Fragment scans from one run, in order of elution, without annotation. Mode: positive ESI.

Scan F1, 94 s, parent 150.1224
94.080; 9 | 101.859; 4 | 102.046; 8 | 107.074; 12 | 108.079; 10 | 119.073; 8 | 120.084; 16 | 121.085; 10 | 125.057; 6 | 132.079; 10 | 134.096; 46 | 135.103; 100 | 136.109; 24

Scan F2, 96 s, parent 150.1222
92.058; 15 | 104.005; 10 | 105.063; 11 | 106.067; 14 | 116.930; 18 | 119.919; 11 | 120.080; 46 | 121.081; 14 | 132.966; 12 | 134.097; 64 | 134.939; 11 | 135.104; 100 | 136.106; 38 | 148.104; 13

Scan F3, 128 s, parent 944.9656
123.943; 100 | 483.824; 78 | 692.033; 86 | 695.178; 92 | 822.711; 78 | 859.335; 51 | 867.838; 86 | 883.734; 47 | 928.486; 33 | 937.854; 84 | 943.067; 49

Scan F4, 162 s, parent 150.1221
72.051; 7 | 92.054; 5 | 92.900; 7 | 106.071; 5 | 106.905; 9 | 107.074; 17 | 108.081; 11 | 116.935; 7 | 117.066; 7 | 120.082; 18 | 121.083; 8 | 122.014; 7 | 134.095; 32 | 134.939; 10 | 135.104; 100 | 136.111; 7 | 137.096; 3

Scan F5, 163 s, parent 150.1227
94.076; 2 | 103.051; 5 | 108.075; 4 | 119.073; 11 | 120.081; 21 | 121.088; 2 | 122.016; 7 | 134.095; 30 | 135.104; 100 | 135.822; 2 | 135.917; 3 | 135.947; 4 | 136.108; 7 | 137.047; 3 | 145.978; 4 | 150.126; 17

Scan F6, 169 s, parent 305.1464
109.066; 71 | 112.985; 68 | 115.951; 73 | 131.068; 67 | 161.097; 69 | 178.006; 81 | 178.080; 66 | 179.102; 75 | 184.014; 69 | 196.983; 85 | 206.900; 67 | 217.048; 74 | 219.897; 71 | 226.806; 78 | 227.892; 75 | 262.925; 100 | 263.832; 75 | 272.974; 94

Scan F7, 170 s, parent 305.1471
107.972; 74 | 158.048; 100 | 186.898; 68 | 190.966; 64 | 199.026; 65 | 202.878; 86 | 203.903; 74 | 206.998; 83 | 222.959; 61 | 230.039; 68 | 240.846; 57 | 244.856; 65 | 261.919; 96 | 271.897; 72 | 272.941; 82 | 280.899; 71 | 287.134; 81 | 288.873; 71

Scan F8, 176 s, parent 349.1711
104.105; 84 | 137.014; 78 | 153.005; 77 | 159.030; 85 | 167.031; 77 | 179.971; 78 | 181.086; 79 | 182.202; 78 | 187.050; 73 | 199.041; 77 | 208.044; 89 | 213.034; 89 | 228.975; 82 | 238.900; 100 | 238.950; 81 | 250.947; 89 | 260.931; 77 | 274.937; 89

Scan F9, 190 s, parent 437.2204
107.082; 81 | 127.041; 87 | 137.056; 89 | 193.022; 76 | 201.068; 86 | 223.057; 78 | 227.090; 94 | 237.101; 90 | 247.068; 100 | 252.035; 86 | 253.060; 89 | 267.160; 78 | 288.995; 81 | 291.089; 75 | 298.016; 97 | 321.954; 100 | 391.192; 73 | 399.677; 71

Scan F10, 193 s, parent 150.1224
73.022; 7 | 80.053; 6 | 91.055; 6 | 94.066; 6 | 103.054; 6 | 110.974; 6 | 116.933; 6 | 119.095; 6 | 120.081; 33 | 121.085; 5 | 130.067; 6 | 133.090; 7 | 134.096; 50 | 135.104; 100 | 135.133; 6 | 136.107; 13 | 146.968; 8 | 150.126; 21

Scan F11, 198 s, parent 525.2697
112.994; 89 | 121.073; 88 | 129.052; 85 | 149.088; 92 | 157.011; 98 | 165.093; 95 | 225.121; 86 | 251.136; 98 | 261.101; 83 | 270.140; 89 | 272.110; 83 | 284.050; 91 | 290.062; 88 | 294.096; 86 | 310.057; 85 | 359.038; 86 | 387.019; 88 | 433.937; 100

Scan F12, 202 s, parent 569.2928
149.131; 80 | 184.068; 84 | 241.099; 79 | 262.054; 79 | 275.073; 87 | 278.111; 78 | 289.134; 79 | 294.147; 70 | 304.246; 72 | 347.020; 71 | 355.885; 75 | 361.895; 79 | 365.169; 79 | 394.482; 75 | 418.881; 79 | 437.086; 89 | 462.886; 86 | 489.518; 100

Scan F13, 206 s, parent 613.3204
214.984; 65 | 241.034; 64 | 241.068; 85 | 339.161; 81 | 367.409; 76 | 370.720; 69 | 403.894; 100 | 408.072; 69 | 410.101; 69 | 413.837; 64 | 416.018; 69 | 438.981; 72 | 440.542; 68 | 476.154; 65 | 528.145; 63 | 544.195; 69 | 547.017; 63 | 571.979; 69

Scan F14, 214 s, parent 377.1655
112.924; 35 | 142.964; 37 | 143.994; 39 | 145.097; 35 | 161.044; 39 | 168.010; 51 | 177.004; 43 | 181.958; 47 | 209.041; 37 | 244.899; 37 | 272.035; 37 | 287.143; 61 | 294.912; 41 | 305.155; 100 | 305.216; 63 | 314.252; 49 | 340.071; 39 | 375.178; 37

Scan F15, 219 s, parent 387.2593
119.084; 6 | 152.013; 6 | 165.016; 6 | 178.120; 36 | 179.118; 6 | 191.034; 7 | 205.131; 100 | 206.133; 21 | 209.056; 6 | 211.127; 6 | 211.943; 7 | 224.945; 6 | 237.111; 6 | 250.956; 6 | 265.068; 7 | 293.062; 6 | 307.183; 6 | 351.133; 6

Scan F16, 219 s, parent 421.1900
93.034; 14 | 129.066; 14 | 135.039; 15 | 192.040; 14 | 192.995; 14 | 209.038; 14 | 239.126; 25 | 255.921; 14 | 267.143; 13 | 276.914; 16 | 305.157; 13 | 318.898; 16 | 331.171; 41 | 332.167; 13 | 343.179; 13 | 349.182; 100 | 350.212; 13 | 377.270; 14

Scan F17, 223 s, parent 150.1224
93.073; 5 | 103.052; 4 | 105.070; 10 | 107.084; 4 | 107.953; 3 | 109.878; 6 | 112.029; 4 | 120.080; 30 | 122.094; 5 | 124.986; 4 | 132.075; 5 | 133.092; 6 | 133.991; 5 | 134.095; 44 | 135.104; 100 | 136.107; 17 | 136.882; 4 | 137.143; 4

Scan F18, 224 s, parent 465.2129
175.116; 26 | 179.024; 23 | 184.076; 38 | 185.023; 23 | 187.028; 23 | 234.001; 39 | 249.942; 29 | 262.070; 26 | 283.011; 32 | 283.192; 24 | 283.919; 24 | 293.066; 25 | 307.061; 24 | 312.987; 33 | 326.876; 25 | 362.190; 29 | 393.205; 100 | 437.190; 24

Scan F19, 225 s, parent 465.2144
197.019; 40 | 207.129; 39 | 228.054; 41 | 239.057; 40 | 244.087; 37 | 245.083; 46 | 247.049; 39 | 263.059; 39 | 263.932; 39 | 282.961; 37 | 305.143; 75 | 324.125; 40 | 325.093; 40 | 337.116; 41 | 393.207; 100 | 394.201; 48 | 419.879; 41 | 421.245; 46

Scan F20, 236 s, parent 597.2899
122.064; 75 | 135.000; 83 | 159.073; 75 | 165.095; 97 | 173.083; 78 | 181.126; 88 | 249.115; 75 | 281.078; 75 | 302.147; 83 | 333.148; 100 | 343.124; 94 | 366.967; 82 | 369.191; 77 | 377.147; 78 | 423.152; 75 | 451.148; 91 | 487.425; 75 | 539.184; 83

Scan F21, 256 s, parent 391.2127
97.962; 2 | 101.950; 2 | 135.120; 3 | 147.082; 2 | 151.076; 2 | 177.088; 100 | 178.091; 17 | 179.094; 3 | 183.033; 4 | 193.120; 3 | 200.056; 2 | 204.964; 2 | 207.099; 30 | 208.100; 4 | 223.130; 2 | 241.074; 2 | 253.138; 5 | 389.302; 2

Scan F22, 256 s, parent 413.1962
117.066; 65 | 125.055; 58 | 151.047; 66 | 163.081; 82 | 173.013; 70 | 177.097; 58 | 180.107; 65 | 205.004; 67 | 211.098; 57 | 218.059; 61 | 227.004; 67 | 228.087; 58 | 263.128; 84 | 327.942; 64 | 337.207; 68 | 381.175; 100 | 382.184; 59 | 385.213; 59

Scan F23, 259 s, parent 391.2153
97.064; 10 | 105.070; 10 | 124.009; 10 | 141.010; 10 | 150.104; 11 | 160.969; 9 | 173.086; 10 | 177.090; 100 | 178.092; 16 | 185.137; 12 | 187.064; 10 | 207.097; 28 | 208.103; 17 | 211.972; 11 | 241.111; 10 | 251.187; 9 | 253.134; 10 | 297.721; 12

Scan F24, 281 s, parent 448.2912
91.051; 21 | 133.067; 21 | 149.096; 23 | 168.057; 22 | 199.145; 32 | 209.133; 95 | 211.149; 35 | 213.158; 28 | 227.142; 35 | 227.177; 27 | 241.189; 31 | 283.212; 22 | 304.186; 22 | 319.239; 76 | 320.251; 40 | 337.250; 100 | 338.251; 22 | 412.284; 42

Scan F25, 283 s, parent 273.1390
107.100; 27 | 161.075; 31 | 167.052; 33 | 189.118; 28 | 194.044; 29 | 199.092; 32 | 201.079; 32 | 203.105; 28 | 213.125; 56 | 222.123; 28 | 235.131; 30 | 237.890; 31 | 240.919; 32 | 243.779; 31 | 244.131; 100 | 248.167; 30 | 253.137; 78 | 271.188; 56

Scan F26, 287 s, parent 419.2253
95.050; 7 | 99.047; 9 | 101.954; 9 | 119.052; 8 | 149.026; 7 | 181.127; 7 | 214.026; 8 | 220.074; 7 | 221.114; 100 | 221.917; 8 | 222.116; 13 | 224.985; 8 | 235.132; 7 | 239.124; 22 | 240.130; 7 | 249.087; 7 | 274.107; 8 | 281.110; 7

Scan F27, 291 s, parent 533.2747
175.074; 65 | 175.116; 69 | 197.075; 77 | 200.953; 75 | 252.090; 67 | 279.078; 65 | 298.069; 86 | 315.146; 72 | 337.204; 68 | 417.203; 68 | 417.258; 95 | 434.946; 72 | 439.849; 64 | 471.261; 64 | 476.012; 84 | 485.021; 68 | 487.289; 69 | 500.718; 100

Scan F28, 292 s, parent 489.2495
132.063; 73 | 135.002; 73 | 159.968; 77 | 173.097; 73 | 181.084; 85 | 189.089; 89 | 196.090; 84 | 197.109; 75 | 198.081; 91 | 241.142; 87 | 261.153; 84 | 319.139; 72 | 321.184; 75 | 329.146; 80 | 352.163; 85 | 384.370; 100 | 450.882; 76 | 459.190; 77

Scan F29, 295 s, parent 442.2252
111.085; 19 | 139.072; 19 | 140.026; 28 | 147.115; 22 | 167.959; 22 | 171.104; 22 | 200.146; 23 | 201.121; 21 | 208.056; 20 | 212.056; 20 | 221.120; 19 | 223.069; 21 | 226.068; 100 | 239.063; 22 | 265.094; 20 | 288.140; 21 | 353.243; 20 | 424.221; 24

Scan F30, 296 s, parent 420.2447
109.029; 14 | 120.052; 13 | 126.057; 23 | 138.055; 100 | 139.057; 14 | 144.064; 18 | 177.017; 17 | 182.019; 15 | 182.089; 13 | 186.075; 14 | 191.065; 13 | 195.016; 13 | 222.903; 12 | 247.081; 12 | 250.184; 13 | 263.170; 14 | 350.101; 13 | 362.186; 13

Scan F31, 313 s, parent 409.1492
131.077; 60 | 135.078; 67 | 155.085; 78 | 161.133; 62 | 176.076; 100 | 177.128; 72 | 201.045; 56 | 204.113; 68 | 225.157; 66 | 229.089; 62 | 233.092; 63 | 246.128; 69 | 263.126; 67 | 289.188; 63 | 297.903; 62 | 311.218; 68 | 317.946; 58 | 369.143; 58

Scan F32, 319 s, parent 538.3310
104.107; 11 | 104.121; 10 | 184.073; 100 | 258.125; 11 | 282.101; 12 | 323.144; 10 | 325.075; 11 | 336.257; 13 | 365.150; 9 | 371.951; 10 | 377.196; 10 | 378.067; 9 | 401.186; 10 | 407.043; 9 | 418.200; 10 | 424.467; 9 | 441.436; 9 | 535.294; 9

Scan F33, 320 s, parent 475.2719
118.085; 75 | 123.118; 74 | 125.017; 71 | 137.129; 80 | 210.893; 76 | 213.092; 80 | 223.063; 100 | 237.117; 74 | 250.118; 91 | 253.143; 84 | 261.166; 76 | 284.939; 82 | 286.133; 78 | 312.118; 75 | 347.191; 72 | 432.161; 84 | 439.098; 75 | 458.375; 75

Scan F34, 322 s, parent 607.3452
123.058; 80 | 133.101; 65 | 149.099; 95 | 184.079; 74 | 251.079; 64 | 264.178; 78 | 265.960; 63 | 313.117; 60 | 317.088; 63 | 371.859; 81 | 418.290; 100 | 423.324; 60 | 427.157; 74 | 461.247; 61 | 486.256; 64 | 501.314; 71 | 505.234; 66 | 605.339; 69

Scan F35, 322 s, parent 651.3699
104.107; 71 | 157.051; 80 | 223.167; 80 | 227.052; 83 | 238.083; 75 | 269.141; 100 | 303.223; 71 | 317.176; 78 | 337.266; 73 | 354.156; 80 | 409.130; 75 | 443.278; 74 | 494.303; 86 | 549.113; 80 | 554.269; 75 | 563.354; 73 | 578.274; 74 | 649.371; 74

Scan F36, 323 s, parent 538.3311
104.107; 49 | 184.071; 100 | 185.081; 22 | 194.000; 22 | 225.104; 18 | 259.089; 18 | 278.088; 18 | 321.173; 26 | 350.060; 20 | 361.136; 26 | 395.485; 19 | 403.206; 23 | 407.196; 26 | 410.235; 19 | 436.212; 20 | 474.553; 19 | 502.335; 20 | 520.344; 18

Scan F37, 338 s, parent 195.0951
93.039; 11 | 95.050; 31 | 96.051; 11 | 99.986; 18 | 106.077; 11 | 107.024; 14 | 115.053; 15 | 120.946; 13 | 121.028; 100 | 122.034; 14 | 149.058; 23 | 150.061; 17 | 151.125; 23 | 165.066; 14 | 167.067; 13 | 168.976; 15 | 183.032; 13 | 188.034; 21

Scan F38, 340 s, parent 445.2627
107.049; 96 | 121.106; 84 | 146.103; 87 | 147.042; 94 | 152.985; 84 | 161.135; 86 | 171.081; 83 | 183.119; 87 | 184.077; 87 | 203.894; 90 | 232.840; 87 | 234.114; 90 | 234.154; 100 | 247.134; 93 | 261.153; 87 | 277.159; 91 | 383.274; 86 | 405.087; 97

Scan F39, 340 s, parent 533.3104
146.983; 68 | 155.006; 61 | 184.079; 100 | 228.828; 86 | 243.991; 68 | 263.083; 80 | 317.127; 85 | 360.239; 64 | 437.186; 73 | 440.112; 73 | 444.842; 66 | 445.237; 68 | 471.217; 59 | 471.247; 60 | 475.274; 67 | 497.245; 66 | 497.285; 79 | 531.292; 64

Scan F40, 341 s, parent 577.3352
104.104; 61 | 184.071; 100 | 208.058; 55 | 210.081; 57 | 235.132; 62 | 267.143; 56 | 273.145; 64 | 295.199; 53 | 303.161; 53 | 312.146; 62 | 316.904; 55 | 331.088; 55 | 367.302; 55 | 373.200; 55 | 421.092; 52 | 471.200; 53 | 520.145; 58 | 533.216; 68

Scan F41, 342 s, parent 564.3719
93.071; 57 | 118.087; 64 | 155.060; 66 | 165.106; 60 | 220.941; 57 | 226.950; 58 | 228.055; 76 | 337.085; 68 | 375.260; 63 | 380.195; 56 | 438.844; 57 | 496.306; 59 | 500.487; 68 | 552.866; 64 | 561.397; 57 | 561.883; 100 | 562.142; 57 | 562.337; 75

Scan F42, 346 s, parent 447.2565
172.013; 8 | 214.917; 5 | 235.130; 100 | 236.134; 11 | 237.105; 5 | 237.127; 5 | 243.136; 5 | 248.237; 5 | 253.073; 5 | 253.141; 18 | 257.129; 5 | 259.163; 4 | 307.135; 4 | 314.069; 4 | 321.101; 6 | 345.165; 5 | 387.258; 5 | 445.378; 8

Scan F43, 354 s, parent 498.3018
104.108; 47 | 133.101; 20 | 166.058; 21 | 184.069; 29 | 185.091; 22 | 201.138; 19 | 223.110; 18 | 228.060; 23 | 230.163; 19 | 263.102; 20 | 266.286; 19 | 267.166; 20 | 278.161; 21 | 326.304; 100 | 327.307; 32 | 353.703; 21 | 397.063; 24 | 496.355; 24

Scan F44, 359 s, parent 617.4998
104.103; 7 | 238.117; 7 | 242.145; 7 | 251.183; 7 | 303.144; 9 | 313.272; 8 | 316.227; 7 | 318.237; 13 | 319.267; 8 | 320.256; 100 | 320.848; 9 | 321.261; 25 | 363.160; 7 | 367.199; 7 | 443.052; 7 | 454.260; 9 | 478.354; 7 | 615.349; 8

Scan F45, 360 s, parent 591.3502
137.024; 35 | 153.128; 38 | 163.145; 35 | 184.075; 100 | 195.096; 34 | 229.195; 37 | 230.078; 35 | 267.169; 34 | 269.111; 33 | 283.125; 38 | 292.119; 34 | 320.246; 35 | 335.098; 33 | 342.659; 36 | 464.329; 34 | 506.836; 40 | 537.119; 42 | 543.206; 34

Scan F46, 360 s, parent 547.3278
107.965; 36 | 138.032; 30 | 146.101; 29 | 147.115; 31 | 184.071; 100 | 243.146; 30 | 246.149; 29 | 252.092; 38 | 292.902; 30 | 302.863; 32 | 305.139; 29 | 339.158; 30 | 379.690; 30 | 393.305; 37 | 418.095; 30 | 459.859; 30 | 463.228; 30 | 488.303; 32

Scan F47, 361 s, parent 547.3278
109.100; 30 | 140.114; 30 | 145.097; 30 | 165.052; 30 | 165.126; 41 | 184.074; 100 | 238.904; 29 | 247.088; 28 | 270.157; 30 | 344.919; 37 | 345.144; 30 | 349.264; 30 | 361.097; 32 | 400.255; 29 | 481.320; 29 | 485.244; 28 | 486.266; 29 | 529.309; 30

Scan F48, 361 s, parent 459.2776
95.086; 64 | 97.086; 78 | 121.102; 100 | 159.113; 59 | 203.151; 59 | 210.083; 65 | 215.180; 66 | 218.113; 63 | 235.093; 65 | 249.110; 71 | 301.216; 61 | 317.184; 73 | 329.263; 68 | 332.223; 65 | 350.094; 62 | 369.882; 62 | 372.163; 76 | 379.307; 63

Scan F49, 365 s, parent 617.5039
168.077; 4 | 184.074; 11 | 269.078; 4 | 274.258; 4 | 304.913; 4 | 311.263; 5 | 318.242; 6 | 319.252; 4 | 320.256; 100 | 320.374; 4 | 321.256; 28 | 322.249; 5 | 322.278; 4 | 323.273; 5 | 361.208; 5 | 478.132; 5 | 482.248; 5 | 531.383; 5

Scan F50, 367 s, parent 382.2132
121.103; 18 | 140.984; 15 | 141.072; 15 | 145.099; 15 | 155.084; 20 | 157.101; 28 | 168.095; 15 | 176.078; 16 | 181.033; 18 | 184.118; 15 | 193.161; 14 | 278.137; 14 | 289.191; 14 | 318.206; 48 | 319.182; 14 | 334.207; 22 | 336.221; 100 | 337.219; 25

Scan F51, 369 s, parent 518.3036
104.113; 15 | 146.982; 100 | 164.997; 15 | 233.083; 18 | 251.124; 15 | 313.273; 60 | 314.283; 22 | 320.263; 18 | 321.256; 15 | 331.215; 14 | 335.257; 14 | 353.707; 15 | 457.237; 15 | 459.249; 82 | 460.256; 15 | 461.253; 18 | 477.258; 13 | 497.294; 15

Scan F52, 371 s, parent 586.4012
233.092; 2 | 280.916; 2 | 289.155; 11 | 290.159; 2 | 316.227; 1 | 318.241; 11 | 319.217; 2 | 319.245; 3 | 320.130; 1 | 320.255; 100 | 321.067; 1 | 321.133; 1 | 321.206; 1 | 321.259; 23 | 322.261; 4 | 323.175; 1 | 347.922; 1 | 386.115; 1

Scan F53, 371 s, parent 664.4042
155.055; 21 | 184.073; 100 | 243.077; 16 | 243.947; 17 | 246.087; 21 | 270.969; 16 | 281.169; 17 | 288.923; 17 | 311.211; 16 | 367.138; 16 | 397.251; 26 | 407.164; 17 | 471.268; 17 | 498.271; 18 | 587.296; 17 | 619.450; 16 | 635.351; 18 | 646.433; 17

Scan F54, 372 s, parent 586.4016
104.107; 5 | 141.029; 5 | 151.916; 4 | 158.962; 4 | 206.034; 5 | 214.935; 5 | 268.116; 5 | 277.110; 5 | 289.151; 12 | 307.157; 5 | 318.239; 26 | 319.240; 8 | 320.255; 100 | 321.200; 5 | 321.259; 28 | 459.250; 7 | 509.326; 5 | 518.310; 5

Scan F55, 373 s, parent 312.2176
95.086; 16 | 98.984; 100 | 99.001; 19 | 105.067; 16 | 119.088; 16 | 121.103; 16 | 125.091; 14 | 132.991; 17 | 133.037; 18 | 133.101; 16 | 147.118; 16 | 172.947; 16 | 173.130; 15 | 234.952; 15 | 255.125; 15 | 276.921; 15 | 296.133; 16 | 306.936; 17

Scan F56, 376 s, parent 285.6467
104.074; 20 | 104.109; 37 | 109.100; 30 | 112.993; 21 | 128.842; 20 | 131.001; 20 | 136.931; 21 | 139.029; 25 | 149.014; 38 | 158.036; 66 | 162.946; 24 | 181.025; 34 | 184.074; 100 | 216.965; 21 | 222.020; 20 | 224.106; 23 | 240.103; 38 | 254.993; 30

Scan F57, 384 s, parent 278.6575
93.069; 54 | 103.926; 31 | 104.106; 100 | 112.991; 44 | 114.090; 51 | 117.077; 38 | 123.113; 32 | 131.001; 46 | 135.119; 49 | 136.932; 83 | 151.110; 30 | 154.943; 39 | 184.071; 46 | 192.955; 50 | 210.967; 91 | 226.019; 37 | 240.032; 41 | 262.154; 32

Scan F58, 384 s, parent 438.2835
109.065; 14 | 121.101; 14 | 123.111; 13 | 143.005; 14 | 155.085; 13 | 173.091; 12 | 184.072; 32 | 209.093; 14 | 214.002; 14 | 216.138; 13 | 227.147; 18 | 251.155; 16 | 266.281; 100 | 267.286; 14 | 284.295; 44 | 285.295; 16 | 364.253; 23 | 390.177; 14

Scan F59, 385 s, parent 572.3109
104.105; 56 | 105.110; 22 | 184.071; 25 | 195.071; 26 | 203.051; 20 | 253.140; 32 | 262.080; 20 | 277.143; 19 | 296.942; 21 | 318.234; 33 | 423.217; 21 | 432.269; 25 | 444.679; 22 | 445.273; 100 | 446.275; 51 | 504.343; 42 | 553.314; 20 | 570.330; 41

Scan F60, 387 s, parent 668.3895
109.060; 4 | 120.968; 3 | 184.073; 100 | 185.073; 10 | 186.080; 5 | 203.176; 4 | 292.968; 3 | 372.148; 3 | 417.096; 3 | 483.362; 4 | 493.221; 3 | 496.346; 3 | 580.399; 5 | 581.394; 4 | 609.323; 4 | 647.406; 3 | 666.391; 5 | 666.411; 8

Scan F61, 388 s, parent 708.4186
177.118; 4 | 184.073; 100 | 185.074; 11 | 186.075; 4 | 319.236; 5 | 403.011; 4 | 409.260; 5 | 417.169; 4 | 441.291; 4 | 442.240; 5 | 445.270; 4 | 490.374; 4 | 504.339; 7 | 517.353; 4 | 620.780; 4 | 673.450; 4 | 688.437; 4 | 706.424; 5

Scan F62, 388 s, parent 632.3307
104.106; 39 | 132.104; 49 | 166.086; 36 | 184.074; 59 | 227.190; 39 | 231.125; 31 | 309.035; 33 | 318.237; 42 | 383.680; 32 | 440.284; 35 | 449.283; 54 | 450.296; 38 | 451.292; 40 | 469.293; 33 | 573.292; 100 | 574.283; 45 | 575.296; 58 | 630.386; 37

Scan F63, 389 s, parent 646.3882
104.108; 19 | 132.102; 25 | 141.051; 5 | 152.076; 5 | 163.120; 5 | 172.995; 6 | 178.102; 8 | 184.072; 25 | 238.132; 5 | 318.235; 6 | 382.192; 6 | 463.299; 32 | 464.335; 8 | 472.351; 5 | 482.350; 5 | 587.295; 23 | 588.312; 11 | 644.404; 100

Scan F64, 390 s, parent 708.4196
104.109; 14 | 123.041; 9 | 124.998; 10 | 128.960; 10 | 168.959; 11 | 184.072; 100 | 185.078; 19 | 236.091; 9 | 238.108; 9 | 318.238; 13 | 373.238; 10 | 482.354; 15 | 515.363; 10 | 603.262; 10 | 645.349; 12 | 663.323; 10 | 705.450; 18 | 706.435; 18

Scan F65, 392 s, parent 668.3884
81.962; 6 | 104.108; 11 | 184.072; 100 | 185.077; 19 | 189.095; 5 | 256.032; 5 | 263.202; 7 | 278.028; 5 | 333.112; 5 | 339.183; 5 | 339.290; 6 | 421.230; 5 | 490.328; 5 | 511.354; 7 | 547.366; 5 | 611.327; 9 | 620.328; 6 | 668.390; 10

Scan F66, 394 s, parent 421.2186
104.108; 13 | 107.088; 13 | 135.118; 20 | 146.980; 100 | 157.049; 11 | 157.100; 12 | 181.043; 11 | 184.073; 11 | 203.046; 23 | 221.054; 40 | 234.139; 12 | 241.123; 11 | 250.178; 11 | 260.144; 12 | 278.782; 12 | 307.183; 12 | 321.144; 64 | 322.147; 16

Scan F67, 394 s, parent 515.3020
127.080; 54 | 156.979; 50 | 181.027; 58 | 184.073; 100 | 266.048; 52 | 269.085; 51 | 277.076; 49 | 303.175; 50 | 354.666; 65 | 360.185; 47 | 365.161; 65 | 366.254; 61 | 383.184; 50 | 399.235; 57 | 423.222; 55 | 457.238; 86 | 481.287; 50 | 512.245; 49

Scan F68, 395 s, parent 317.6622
104.106; 38 | 131.002; 20 | 152.985; 28 | 155.004; 19 | 170.996; 100 | 171.032; 21 | 180.951; 26 | 184.073; 54 | 189.007; 47 | 207.021; 27 | 222.015; 24 | 233.135; 21 | 258.042; 36 | 262.032; 21 | 269.761; 19 | 270.158; 46 | 294.993; 49 | 296.059; 20

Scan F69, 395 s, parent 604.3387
146.982; 24 | 184.072; 40 | 196.072; 20 | 419.280; 25 | 420.293; 15 | 421.281; 31 | 423.317; 18 | 461.235; 18 | 463.259; 16 | 543.266; 30 | 545.284; 100 | 546.285; 35 | 547.290; 12 | 559.310; 10 | 596.394; 13 | 602.344; 12 | 602.394; 12 | 602.424; 18

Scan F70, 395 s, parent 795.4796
184.072; 100 | 221.073; 27 | 310.022; 25 | 318.242; 33 | 320.253; 35 | 339.285; 27 | 465.259; 27 | 496.363; 28 | 526.325; 38 | 529.138; 30 | 543.778; 28 | 640.368; 35 | 656.340; 27 | 682.390; 26 | 716.347; 30 | 724.397; 28 | 737.249; 31 | 793.515; 26

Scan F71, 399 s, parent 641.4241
81.962; 7 | 132.098; 7 | 133.085; 7 | 184.073; 49 | 185.078; 10 | 214.139; 6 | 227.200; 100 | 228.205; 28 | 317.265; 8 | 339.293; 11 | 423.213; 10 | 461.318; 10 | 509.327; 7 | 527.359; 6 | 575.379; 8 | 585.315; 19 | 594.418; 6 | 638.415; 7

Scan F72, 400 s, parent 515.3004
104.108; 100 | 107.974; 50 | 171.047; 55 | 177.078; 45 | 187.026; 55 | 240.105; 46 | 293.216; 53 | 302.143; 57 | 367.161; 46 | 377.812; 45 | 405.275; 50 | 419.248; 53 | 434.286; 55 | 453.307; 47 | 459.274; 56 | 498.320; 52 | 512.805; 54 | 513.328; 67

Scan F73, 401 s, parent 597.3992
133.087; 9 | 144.061; 5 | 145.105; 4 | 160.061; 4 | 184.073; 100 | 185.075; 8 | 186.051; 4 | 211.098; 4 | 227.070; 5 | 227.199; 89 | 228.202; 11 | 229.204; 6 | 281.043; 5 | 330.687; 4 | 341.308; 5 | 531.343; 5 | 537.299; 4 | 595.394; 6

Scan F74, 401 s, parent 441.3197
171.114; 20 | 173.097; 46 | 184.075; 43 | 185.092; 19 | 185.131; 23 | 214.166; 19 | 223.150; 25 | 225.170; 27 | 239.180; 51 | 250.170; 42 | 258.189; 19 | 267.183; 47 | 269.191; 100 | 270.192; 44 | 285.187; 42 | 332.202; 21 | 337.207; 19 | 409.310; 23

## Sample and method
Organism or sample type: Acropora yongei
Instrument: maXis
Preparation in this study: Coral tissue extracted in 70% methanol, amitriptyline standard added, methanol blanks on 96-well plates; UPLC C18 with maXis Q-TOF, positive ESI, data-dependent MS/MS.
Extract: 70% methanol
Method: C18 UPLC, positive ESI, maXis Q-TOF
Material: coral tissue extract
Dataset: Coral response to environmental and endogenous stimuli
